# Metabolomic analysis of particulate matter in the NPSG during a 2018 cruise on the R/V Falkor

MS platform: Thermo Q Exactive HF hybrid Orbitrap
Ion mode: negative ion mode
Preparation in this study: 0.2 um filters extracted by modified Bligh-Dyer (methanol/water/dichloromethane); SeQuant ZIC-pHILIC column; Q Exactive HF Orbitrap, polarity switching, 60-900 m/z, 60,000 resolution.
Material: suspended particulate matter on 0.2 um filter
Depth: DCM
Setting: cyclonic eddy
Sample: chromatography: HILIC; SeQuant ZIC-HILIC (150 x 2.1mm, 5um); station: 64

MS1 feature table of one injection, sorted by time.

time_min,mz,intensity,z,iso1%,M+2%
19.50,184.062,1.7e5,-,-,-
19.50,110.024,1.6e5,-,-,-
19.50,158.035,1.4e5,-,-,-
19.50,147.030,1.0e5,-,-,-
19.50,169.051,9.1e4,-,-,-
19.52,60.870,5.4e5,-,-,-
19.52,89.013,1.9e5,-,-,-
19.52,178.062,1.6e5,-,-,-
19.52,157.015,1.5e5,-,-,-
19.52,115.029,8.8e4,-,-,-
19.52,237.089,8.7e4,-,-,-
19.52,213.089,7.5e4,-,-,-
19.53,142.962,2.9e5,-,-,-
19.53,227.339,2.1e5,-,-,-
19.53,60.974,1.4e5,-,-,-
19.56,60.978,1.4e5,-,-,-
19.57,124.051,5.4e5,-,-,-
19.57,108.019,5.2e5,-,-,-
19.57,121.040,4.9e5,-,-,-
19.57,152.046,3.0e5,-,-,-
19.57,94.004,3.0e5,-,-,-
19.57,114.019,2.9e5,-,-,-
19.57,135.030,1.8e5,-,-,-
19.57,98.035,1.8e5,-,-,-
19.57,135.019,1.8e5,-,-,-
19.57,191.057,1.7e5,-,-,-
19.57,193.073,1.5e5,-,-,-
19.57,165.077,1.5e5,-,-,-
19.57,345.888,1.4e5,-,-,-
19.57,116.933,1.0e5,-,-,-
19.59,90.009,3.7e5,-,-,-
19.59,133.040,2.5e5,-,-,-
19.59,119.024,2.5e5,-,-,-
19.59,150.030,2.2e5,-,-,-
19.59,114.985,1.7e5,-,-,-
19.59,133.059,1.3e5,-,-,-
19.59,108.039,1.2e5,-,-,-
19.59,84.019,9.7e4,-,-,-
19.59,151.051,9.6e4,-,-,-
19.62,206.937,2.2e5,-,-,-
19.62,239.923,1.4e5,-,-,-
19.62,215.093,1.1e5,-,-,-
19.64,61.017,3.3e5,-,-,-
19.64,87.044,2.0e5,-,-,-
19.64,228.089,1.4e5,-,-,-
19.65,419.868,2.7e5,-,-,-
19.65,135.944,2.4e5,-,-,-
19.65,292.906,1.9e5,-,-,-
19.65,208.953,1.8e5,-,-,-
19.65,89.023,1.2e5,-,-,-
19.65,525.833,9.7e4,-,-,-
19.67,220.950,1.6e5,-,-,-
19.68,239.930,2.2e5,-,-,-
19.68,230.924,1.4e5,-,-,-
19.70,238.913,2.4e5,-,-,-
19.71,110.043,2.1e5,-,-,-
19.71,108.056,1.8e5,-,-,-
19.71,287.924,1.6e5,-,-,-
19.71,161.082,1.6e5,-,-,-
19.71,184.062,1.4e5,-,-,-
19.71,110.024,1.3e5,-,-,-
19.71,220.918,1.2e5,-,-,-
19.73,378.874,6.1e5,-,-,-
19.73,248.927,4.3e5,-,-,-
19.73,630.794,2.0e5,-,-,-
19.74,524.831,6.5e5,1,25,-
19.74,353.896,2.5e5,-,-,-
19.74,227.337,2.2e5,-,-,-
19.76,286.891,3.6e5,-,-,-
19.77,434.844,4.5e5,-,-,-
19.77,60.957,3.8e5,-,-,-
19.77,247.931,3.7e5,-,-,-
19.77,251.421,3.3e5,-,-,-
19.77,381.880,1.8e5,-,-,-
19.79,394.851,5.5e5,-,-,-
19.79,508.836,2.8e5,-,-,-
19.79,251.919,1.7e5,-,-,-
19.79,140.933,1.1e5,-,-,-
19.80,258.909,2.4e5,-,-,-
19.80,248.895,2.2e5,-,-,-
19.80,96.056,1.9e5,-,-,-
19.80,204.970,1.8e5,-,-,-
19.80,100.039,1.8e5,-,-,-
19.80,270.943,1.6e5,-,-,-
19.80,727.762,1.6e5,-,-,-
19.80,246.942,1.3e5,-,-,-
19.82,157.051,6.6e5,-,-,-
19.82,61.002,3.5e5,-,-,-
19.82,500.816,3.3e5,-,-,-
19.82,157.123,2.6e5,-,-,-
19.82,173.046,2.6e5,-,-,-
19.82,102.989,2.4e5,-,-,-
19.82,67.029,2.1e5,-,-,-
19.82,379.875,1.8e5,-,-,-
19.82,606.782,1.4e5,-,-,-
19.82,343.897,1.4e5,-,-,-
19.83,352.863,3.0e5,-,-,-
19.85,284.906,2.5e5,-,-,-
19.85,96.911,2.2e5,-,-,-
19.85,182.923,1.9e5,-,-,-
19.85,76.003,1.4e5,-,-,-
19.86,180.926,4.8e5,-,-,-
19.86,61.036,2.4e5,-,-,-
19.86,288.920,2.1e5,-,-,-
19.86,602.802,1.9e5,-,-,-
19.88,146.035,2.8e5,-,-,-
19.88,139.050,2.5e5,-,-,-
19.88,190.073,2.1e5,-,-,-
19.88,108.039,2.0e5,-,-,-
19.88,73.028,2.0e5,-,-,-
19.88,173.083,1.5e5,-,-,-
19.89,196.935,2.2e5,-,-,-
19.89,61.009,1.8e5,-,-,-
19.89,145.978,1.4e5,-,-,-
19.91,61.017,4.7e5,-,-,-
19.91,125.035,4.5e5,-,-,-
19.91,304.902,4.0e5,-,-,-
19.91,111.019,3.3e5,-,-,-
19.91,96.008,2.6e5,-,-,-
19.91,74.961,2.4e5,-,-,-
19.91,150.030,1.7e5,-,-,-
19.91,274.926,1.1e5,-,-,-
19.92,60.869,6.1e5,-,-,-
19.92,65.997,6.0e5,-,-,-
19.92,537.832,3.0e5,-,-,-
19.92,75.008,2.6e5,-,-,-
19.92,120.019,2.2e5,-,-,-
19.92,462.869,1.8e5,-,-,-
19.92,89.013,1.7e5,-,-,-
19.94,60.974,2.1e5,-,-,-
19.94,142.962,2.0e5,-,-,-
19.95,390.871,4.0e5,-,-,-
19.95,243.919,1.6e5,-,-,-
19.97,443.853,3.1e5,-,-,-
19.97,82.974,2.5e5,-,-,-
19.97,78.918,1.8e5,-,-,-
19.98,239.930,2.5e5,-,-,-
19.98,69.008,2.1e5,-,-,-
19.98,177.947,2.0e5,-,-,-
19.98,198.078,1.9e5,-,-,-
19.98,376.907,1.2e5,-,-,-
20.00,291.896,6.8e5,-,-,-
20.00,220.919,1.6e5,-,-,-
20.01,410.368,5.1e5,-,-,-
20.01,147.067,4.0e5,-,-,-
20.01,246.898,3.8e5,-,-,-
20.01,99.019,3.6e5,-,-,-
20.01,166.061,3.0e5,-,-,-
20.01,186.078,2.8e5,-,-,-
20.01,152.046,2.8e5,-,-,-
20.01,161.046,2.7e5,-,-,-
20.01,202.073,2.4e5,-,-,-
20.03,390.372,5.5e5,-,-,-
20.03,337.889,3.6e5,-,-,-
20.03,569.815,3.4e5,-,-,-
20.06,454.853,3.0e5,-,-,-
20.06,60.957,2.9e5,-,-,-
20.06,273.925,2.1e5,-,-,-
20.07,134.972,1.6e5,-,-,-
20.07,257.931,1.5e5,-,-,-
20.09,780.744,4.0e5,-,-,-
20.09,61.009,2.1e5,-,-,-
20.10,133.040,3.3e5,-,-,-
20.10,60.947,3.1e5,-,-,-
20.10,61.036,2.4e5,-,-,-
20.10,116.024,2.3e5,-,-,-
20.10,160.051,2.2e5,-,-,-
20.10,250.940,1.1e5,-,-,-
20.12,311.892,6.0e5,-,-,-
20.12,376.882,4.2e5,-,-,-
20.12,392.855,2.7e5,-,-,-
20.12,76.969,1.7e5,-,-,-
20.12,138.030,1.4e5,-,-,-
20.12,610.824,1.3e5,-,-,-
20.12,208.953,1.2e5,-,-,-
20.13,102.989,2.5e5,-,-,-
20.13,622.297,2.1e5,-,-,-
20.13,185.971,2.1e5,-,-,-
20.13,142.962,1.2e5,-,-,-
20.15,60.870,6.3e5,-,-,-
20.15,249.977,2.6e5,-,-,-
20.15,621.819,2.5e5,-,-,-
20.15,288.888,2.1e5,-,-,-
20.16,458.859,4.4e5,-,-,-
20.16,137.035,2.5e5,-,-,-
20.16,354.892,2.4e5,-,-,-
20.16,113.035,2.0e5,-,-,-
20.16,720.768,1.7e5,-,-,-
20.16,115.039,1.4e5,-,-,-
20.16,140.046,1.4e5,-,-,-
20.18,227.336,3.1e5,-,-,-
20.18,747.750,1.6e5,-,-,-
20.18,162.999,1.5e5,-,-,-
20.19,516.832,3.5e5,-,-,-
20.20,337.905,1.9e5,-,-,-
20.22,284.408,1.7e5,-,-,-
20.23,760.086,2.8e5,-,-,-
20.23,833.724,2.6e5,-,-,-
20.23,845.226,2.5e5,-,-,-
20.25,646.792,2.7e5,-,-,-
